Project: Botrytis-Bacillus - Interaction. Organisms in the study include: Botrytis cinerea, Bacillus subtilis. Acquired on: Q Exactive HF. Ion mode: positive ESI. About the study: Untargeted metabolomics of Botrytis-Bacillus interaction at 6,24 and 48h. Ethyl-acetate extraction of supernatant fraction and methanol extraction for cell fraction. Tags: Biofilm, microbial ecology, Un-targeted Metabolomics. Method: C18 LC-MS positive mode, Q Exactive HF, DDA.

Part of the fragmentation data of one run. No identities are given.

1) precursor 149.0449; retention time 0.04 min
(65.0392,12)
(73.0477,47)
(75.0267,23)
(91.0579,100)
(93.0375,49)
(106.9283,10)
(115.9705,22)
(116.9663,12)
(121.0285,36)
(138.9855,11)
(149.0446,53)

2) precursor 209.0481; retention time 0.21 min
(51.0423,13)
(105.0082,13)
(143.9651,17)
(185.9270,17)
(203.8901,14)
(203.9381,100)
(209.0463,17)

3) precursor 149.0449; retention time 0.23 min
(65.0395,20)
(69.9516,8)
(73.0476,43)
(75.0267,28)
(91.0579,100)
(93.0373,46)
(115.9702,26)
(116.9662,16)
(121.0287,36)
(138.9857,16)
(149.0441,51)

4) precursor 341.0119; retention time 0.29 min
(61.0112,9)
(79.0218,15)
(91.0577,7)
(137.0119,5)
(152.9884,5)
(157.0110,100)
(174.9906,4)
(184.9795,5)
(197.0424,8)
(200.9532,13)
(200.9728,6)
(207.0264,23)
(209.0056,23)
(209.0307,6)
(216.9916,12)
(220.1475,18)
(220.9950,13)
(221.0340,6)
(223.0208,6)
(250.8710,4)
(251.0163,14)
(313.0150,5)

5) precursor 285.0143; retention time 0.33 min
(50.9155,4)
(56.9656,12)
(79.9843,5)
(83.0665,5)
(100.9914,10)
(119.0014,5)
(130.9817,7)
(134.9788,57)
(146.9968,6)
(152.9895,100)
(165.0067,16)
(170.9995,20)
(179.0060,6)
(183.0183,13)
(184.9920,26)
(207.0006,8)
(212.9877,20)
(225.0105,48)
(243.0208,9)
(270.9762,7)

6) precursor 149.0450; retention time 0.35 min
(61.0113,72)
(65.0393,31)
(73.0475,32)
(91.0579,56)
(93.0367,18)
(97.0083,33)
(121.0288,100)
(125.0030,25)
(139.0082,22)
(149.0450,39)

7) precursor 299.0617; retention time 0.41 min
(78.0688,5)
(91.0572,7)
(113.9379,5)
(130.9808,5)
(144.8134,4)
(160.1460,5)
(184.9920,13)
(199.0070,5)
(211.1310,5)
(212.9875,7)
(224.2771,4)
(246.9751,4)
(281.0516,9)
(283.0300,20)
(285.0275,8)
(299.0623,100)

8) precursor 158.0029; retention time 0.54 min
(72.0815,5)
(78.9978,6)
(97.0080,32)
(106.9922,19)
(113.0598,4)
(125.0027,100)
(148.0182,3)

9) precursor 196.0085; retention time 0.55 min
(52.9501,3)
(55.9351,9)
(68.9924,3)
(72.9381,3)
(80.9457,8)
(116.9663,29)
(130.9819,100)
(131.9537,7)
(144.9607,5)
(144.9975,31)
(153.9972,17)
(154.9837,4)
(156.9976,10)
(171.0133,57)
(172.9925,39)
(178.0867,6)

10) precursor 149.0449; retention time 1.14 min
(65.0391,17)
(73.0475,54)
(75.0266,31)
(91.0579,100)
(93.0374,69)
(115.9705,27)
(116.9664,16)
(121.0286,41)
(121.0384,11)
(149.0448,54)

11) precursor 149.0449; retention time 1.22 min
(65.0393,14)
(73.0474,44)
(75.0267,17)
(91.0577,100)
(93.0374,57)
(96.8855,9)
(115.9700,24)
(116.9669,8)
(119.0326,9)
(121.0287,44)
(149.0450,57)

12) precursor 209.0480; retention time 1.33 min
(50.3596,14)
(57.4895,16)
(61.4394,14)
(85.8360,19)
(113.7899,15)
(185.9269,38)
(203.9379,100)
(209.0479,25)

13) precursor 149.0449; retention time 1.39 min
(65.0391,8)
(73.0473,40)
(75.0267,26)
(78.1040,8)
(91.0579,100)
(93.0370,39)
(115.9702,23)
(116.9662,10)
(121.0287,36)
(121.0388,11)
(138.9863,8)
(149.0444,58)

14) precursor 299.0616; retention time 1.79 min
(70.0453,4)
(91.0577,7)
(173.1054,4)
(276.0018,4)
(283.0296,18)
(285.0274,9)
(288.7181,4)
(299.0619,100)

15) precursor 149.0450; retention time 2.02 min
(70.9352,9)
(73.0474,30)
(75.0267,22)
(91.0581,100)
(93.0373,47)
(115.9702,29)
(116.9665,17)
(121.0287,48)
(121.0389,18)
(138.9863,11)
(149.0449,42)

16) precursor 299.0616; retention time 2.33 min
(79.0979,4)
(84.9198,5)
(91.0575,6)
(116.0711,6)
(218.8498,11)
(218.8756,40)
(244.2707,5)
(266.9987,8)
(267.1124,14)
(283.0294,19)
(285.0281,10)
(299.0617,100)

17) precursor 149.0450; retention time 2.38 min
(65.0392,13)
(73.0473,35)
(75.0267,18)
(91.0580,100)
(93.0370,40)
(115.9702,21)
(116.9662,12)
(121.0195,10)
(121.0286,52)
(121.0379,10)
(149.0450,45)

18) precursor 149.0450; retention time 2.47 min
(59.0429,12)
(65.0393,11)
(73.0473,39)
(75.0267,14)
(91.0579,100)
(93.0371,53)
(115.9700,31)
(116.9660,14)
(121.0285,55)
(121.0386,15)
(121.0645,13)
(149.0449,51)

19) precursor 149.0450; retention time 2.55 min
(51.9876,11)
(65.0392,25)
(73.0473,40)
(75.0267,27)
(91.0579,100)
(93.0373,56)
(97.0074,12)
(114.8412,11)
(115.8560,10)
(115.9701,27)
(116.9664,12)
(121.0286,60)
(121.0384,18)
(149.0454,54)

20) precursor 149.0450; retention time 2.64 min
(65.0393,22)
(73.0475,45)
(75.0269,21)
(91.0579,100)
(93.0368,32)
(115.9705,36)
(121.0286,48)
(121.0389,14)
(149.0444,70)

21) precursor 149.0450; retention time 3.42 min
(50.0711,11)
(73.0471,34)
(75.0266,27)
(91.0579,100)
(93.0369,41)
(107.0855,16)
(115.9706,18)
(121.0293,54)
(121.0386,16)
(149.0445,59)

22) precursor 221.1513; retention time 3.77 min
(66.9232,3)
(73.0474,41)
(91.0578,100)
(119.0854,5)
(121.1010,4)
(147.1161,9)
(221.1516,41)

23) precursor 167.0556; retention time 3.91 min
(53.9025,60)
(69.0705,100)
(107.0860,54)
(119.9425,47)
(121.0841,56)
(121.1011,66)
(167.0559,86)

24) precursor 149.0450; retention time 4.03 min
(65.0393,26)
(73.0473,46)
(75.0268,31)
(79.9680,12)
(87.0892,12)
(91.0580,100)
(93.0370,51)
(93.0706,15)
(107.0517,13)
(115.9713,15)
(121.0295,62)
(121.0387,19)
(131.0493,16)
(149.0447,67)

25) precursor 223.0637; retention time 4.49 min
(57.0706,17)
(73.0473,14)
(91.0579,25)
(218.7550,100)
(223.0640,50)

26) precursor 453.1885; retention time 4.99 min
(52.3927,6)
(73.6135,5)
(97.7943,5)
(100.4129,6)
(103.4854,5)
(159.2927,6)
(223.6013,12)
(367.2646,7)
(453.1848,100)

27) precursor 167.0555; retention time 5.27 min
(84.9605,64)
(95.0495,53)
(115.9642,61)
(121.1017,100)
(149.0590,68)
(167.0559,56)

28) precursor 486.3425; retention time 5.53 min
(57.0706,12)
(74.0970,100)
(211.8751,5)
(303.3353,9)

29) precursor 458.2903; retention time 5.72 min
(57.0706,8)
(74.0970,100)
(133.0650,16)
(154.8969,4)
(180.0556,4)
(218.7647,37)
(251.1250,5)
(298.8680,3)

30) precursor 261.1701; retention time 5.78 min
(151.0238,11)
(153.0036,9)
(155.0190,21)
(156.9985,8)
(167.0553,15)
(169.0347,88)
(171.0140,69)
(179.0558,10)
(181.0709,12)
(183.0501,17)
(195.0866,24)
(197.0661,100)
(199.0455,46)
(207.0873,8)
(209.1026,24)
(220.8778,11)
(223.1180,48)
(225.0974,92)
(227.0766,24)
(237.1341,23)
(251.1495,63)
(253.1284,39)

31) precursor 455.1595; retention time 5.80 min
(103.0477,6)
(119.0857,7)
(263.1281,8)
(303.3308,10)
(455.1599,100)

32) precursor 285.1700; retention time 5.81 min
(153.0034,9)
(155.0190,22)
(171.0139,100)
(194.0298,2)
(221.1024,6)
(237.0972,18)

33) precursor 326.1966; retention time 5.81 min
(153.0035,10)
(155.0192,21)
(171.0141,100)
(219.0865,3)
(221.1026,13)
(237.0975,39)
(303.1808,19)

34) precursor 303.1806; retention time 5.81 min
(57.0078,6)
(96.0292,6)
(103.1284,6)
(153.0033,12)
(155.0192,21)
(171.0140,100)
(190.0138,6)
(221.1028,10)
(237.0980,40)
(248.9991,5)
(279.1006,5)
(303.1811,25)

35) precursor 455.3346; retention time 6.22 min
(218.9529,45)
(303.3153,10)
(303.3517,7)
(407.7307,6)
(455.3342,100)

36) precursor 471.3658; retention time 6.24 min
(122.8727,7)
(152.8054,5)
(199.2068,6)
(209.9179,5)
(278.7895,6)
(389.2419,6)
(469.1936,5)
(471.3651,100)

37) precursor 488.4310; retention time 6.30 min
(56.0503,5)
(57.0705,11)
(74.0971,100)
(77.9727,4)
(83.0858,4)
(136.0526,81)
(138.1275,7)
(147.0579,5)
(163.8725,4)
(218.1301,14)
(387.2074,6)

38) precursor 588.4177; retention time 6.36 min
(57.0706,11)
(74.0970,100)
(104.9093,6)
(176.7911,6)
(201.1260,6)
(224.0546,6)
(342.2662,7)
(385.1930,15)
(441.2548,72)
(497.3198,17)

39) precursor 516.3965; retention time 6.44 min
(57.0706,27)
(58.9670,5)
(74.0970,100)
(118.1326,4)
(208.9987,5)
(220.8539,6)
(291.0777,12)
(292.0807,6)
(300.0932,5)
(331.1819,14)
(348.1433,9)
(376.8323,5)
(381.0708,6)
(387.2445,61)
(404.2055,22)
(415.2419,6)
(443.3055,20)
(460.2701,7)

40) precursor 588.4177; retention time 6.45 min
(57.0706,10)
(74.0970,100)
(220.8309,12)
(291.0771,2)
(303.3206,2)
(333.1646,2)
(347.1389,6)
(403.2030,10)
(459.2625,7)
(515.3249,3)

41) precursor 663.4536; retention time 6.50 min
(55.0281,4)
(57.0706,23)
(147.1169,2)
(251.0459,3)
(327.0779,36)
(383.1407,45)
(439.2033,66)
(495.2659,100)
(551.3287,42)
(607.3917,10)

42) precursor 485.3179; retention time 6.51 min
(57.0705,20)
(61.9670,6)
(153.9694,6)
(217.9930,32)
(218.0197,41)
(261.0677,16)
(303.3421,8)
(310.9617,7)
(317.1303,58)
(373.1927,66)
(429.2544,100)
(440.4558,8)
(476.4020,7)

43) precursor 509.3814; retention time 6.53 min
(53.0444,3)
(181.9167,4)
(238.8777,4)
(303.3222,5)
(509.3810,100)

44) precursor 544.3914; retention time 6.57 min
(57.0706,10)
(275.0829,7)
(331.1458,31)
(387.2082,55)
(443.2710,100)
(499.3337,29)

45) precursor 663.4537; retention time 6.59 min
(55.0283,5)
(57.0706,22)
(147.1171,2)
(251.0471,3)
(327.0784,35)
(383.1403,41)
(421.0062,2)
(439.2024,63)
(495.2657,100)
(495.3502,2)
(551.3282,36)
(607.3866,9)

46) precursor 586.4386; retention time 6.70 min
(57.0705,16)
(74.0970,100)
(93.0355,3)
(128.9566,3)
(129.1476,4)
(217.7855,7)
(217.8192,21)
(217.8551,13)
(217.8781,18)
(217.8999,10)
(217.9291,3)
(289.0963,8)
(303.3434,4)
(345.1599,16)
(401.2236,24)
(457.2870,22)
(513.3533,4)

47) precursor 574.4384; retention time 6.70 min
(57.0706,16)
(57.0757,2)
(62.0791,2)
(74.0970,100)
(127.1694,2)
(238.9467,2)
(258.8918,2)
(277.0981,13)
(287.9698,2)
(298.6801,2)
(303.3412,2)
(333.1608,25)
(352.2345,2)
(389.2240,38)
(445.2849,15)
(501.3461,6)

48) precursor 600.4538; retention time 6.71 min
(57.0706,15)
(74.0970,100)
(81.9422,3)
(217.9419,18)
(217.9690,11)
(303.1132,4)
(303.3123,3)
(303.3456,3)
(359.1755,13)
(415.2400,28)
(471.3025,47)
(480.4328,3)
(527.3666,12)

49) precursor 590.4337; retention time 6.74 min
(57.0707,8)
(74.0971,100)
(226.7442,4)
(251.0459,5)
(307.1102,11)
(363.1713,17)
(419.2316,8)
(469.2802,4)

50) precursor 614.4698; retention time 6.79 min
(57.0705,11)
(74.0970,100)
(303.3031,3)
(303.3405,3)
(317.1289,6)
(373.1923,16)
(429.2552,29)
(485.3172,44)
(541.3801,18)

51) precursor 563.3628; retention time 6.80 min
(71.9361,4)
(118.9798,4)
(151.1104,4)
(217.8920,17)
(217.9295,23)
(217.9627,6)
(217.9891,5)
(303.3257,4)
(438.0201,4)
(451.2404,7)
(563.3623,100)

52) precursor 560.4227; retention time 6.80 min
(57.0706,15)
(81.0416,6)
(218.1613,14)
(218.1877,44)
(291.1142,34)
(303.3177,7)
(311.0313,5)
(347.1771,52)
(352.1011,6)
(403.2393,100)
(459.3029,53)
(515.3624,15)

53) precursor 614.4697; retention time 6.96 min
(57.0707,13)
(67.9361,5)
(74.0970,100)
(210.0957,6)
(269.0820,5)
(303.3127,10)
(303.3465,12)
(317.1300,19)
(373.1924,39)
(429.1917,7)
(429.2549,95)
(485.3178,47)
(541.3786,19)

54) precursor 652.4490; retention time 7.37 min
(57.0706,12)
(99.9927,6)
(303.3186,11)
(308.3517,5)
(327.0780,39)
(353.7946,6)
(383.1402,44)
(439.2025,58)
(495.2657,100)
(551.3293,55)
(607.3929,9)

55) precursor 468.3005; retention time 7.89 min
(62.9214,8)
(62.9823,50)
(70.9090,8)
(140.9527,10)
(198.9645,100)
(199.9676,26)
(242.9549,45)
(311.0900,25)
(312.0924,32)
(355.0805,43)
(356.0822,53)

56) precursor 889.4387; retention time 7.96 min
(62.9824,12)
(116.8447,6)
(198.9653,28)
(242.9541,22)
(303.3170,8)
(311.0896,20)
(355.0812,37)
(467.2053,100)
(751.7487,7)

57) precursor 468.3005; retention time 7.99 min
(62.9824,52)
(198.9649,100)
(199.9675,22)
(227.0221,9)
(242.9539,51)
(243.9576,10)
(311.0898,27)
(312.0936,34)
(355.0807,29)
(356.0839,39)

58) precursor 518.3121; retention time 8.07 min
(57.0706,10)
(71.0864,5)
(72.9375,4)
(74.0969,36)
(113.9641,6)
(202.9622,92)
(218.0620,4)
(218.0870,6)
(218.1168,25)
(218.1500,10)
(218.1742,5)
(220.9479,5)
(220.9726,100)
(303.3078,4)
(303.3451,6)
(315.0865,5)
(333.0970,26)
(445.2227,6)
(462.7696,3)

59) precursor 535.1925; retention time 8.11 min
(51.9105,6)
(62.9824,10)
(86.9012,5)
(100.0081,5)
(198.9650,45)
(218.8872,44)
(242.9552,28)
(303.3185,8)
(311.0899,22)
(355.0795,45)
(417.8240,5)
(467.2048,100)

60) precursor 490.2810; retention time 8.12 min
(57.0706,6)
(71.0861,6)
(81.1072,5)
(163.1225,5)
(168.1701,5)
(202.9620,84)
(220.9726,100)
(224.2676,10)
(315.0859,5)
(333.0993,17)

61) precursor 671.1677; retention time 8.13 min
(51.9106,5)
(62.9825,7)
(108.0073,3)
(119.0531,3)
(198.9646,28)
(242.9549,15)
(303.3282,13)
(311.0889,22)
(323.2307,3)
(355.0785,32)
(403.7579,3)
(410.8882,3)
(467.2053,100)
(470.9205,3)
(524.9827,3)
(536.5721,3)

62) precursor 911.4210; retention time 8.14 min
(198.9648,33)
(217.8792,4)
(242.9547,16)
(311.0898,20)
(355.0797,33)
(467.2050,100)

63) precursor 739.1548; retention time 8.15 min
(51.9104,3)
(51.9129,3)
(62.9823,4)
(198.9644,21)
(242.9545,10)
(311.0899,13)
(355.0791,23)
(467.2048,100)
